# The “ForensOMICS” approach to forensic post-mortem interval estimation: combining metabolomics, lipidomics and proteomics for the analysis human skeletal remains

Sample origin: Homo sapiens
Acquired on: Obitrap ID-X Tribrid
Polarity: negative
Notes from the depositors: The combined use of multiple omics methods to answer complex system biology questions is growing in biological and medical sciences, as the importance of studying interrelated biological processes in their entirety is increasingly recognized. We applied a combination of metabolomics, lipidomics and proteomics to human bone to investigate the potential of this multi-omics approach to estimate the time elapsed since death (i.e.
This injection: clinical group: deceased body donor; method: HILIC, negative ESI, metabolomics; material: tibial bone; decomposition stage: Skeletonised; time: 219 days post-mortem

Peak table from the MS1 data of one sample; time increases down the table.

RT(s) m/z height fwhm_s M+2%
594 533.503 3.4e4 4 -
594 1000.587 3.3e4 5 -
594 780.571 1.3e5 10 -
594 858.594 1.3e5 5 25
594 781.577 1.1e5 4 -
594 762.559 1.0e5 5 -
594 854.584 9.7e4 5 -
594 822.647 9.3e4 4 -
594 687.588 6.5e4 5 -
594 894.703 5.9e4 3 -
594 730.612 5.8e4 5 -
594 813.612 3.8e4 5 -
594 846.623 3.4e4 3 -
594 884.600 2.8e4 29 -
595 740.638 1.5e5 5 13
595 705.612 6.1e4 3 -
595 874.700 6.1e4 8 -
595 926.581 5.4e4 5 -
595 994.569 5.4e4 5 -
595 734.232 3.7e4 4 -
595 723.107 3.5e4 5 -
595 700.523 3.2e4 3 -
595 714.603 3.2e4 4 -
595 787.554 3.0e4 9 -
595 786.840 2.7e4 27 -
595 569.434 7.2e4 5 -
595 1089.761 4.0e4 4 -
595 812.602 4.0e4 7 -
596 856.583 3.3e4 3 -
596 886.695 1.4e5 5 26
596 555.440 7.0e4 5 -
596 593.585 3.9e4 6 -
597 798.680 1.6e5 4 -
597 873.702 7.0e4 6 -
598 788.651 7.2e4 5 -
598 654.602 5.9e4 6 -
598 876.666 3.1e4 4 -
598 951.727 3.0e4 10 -
599 756.462 8.9e4 63 -
599 789.654 8.9e4 5 -
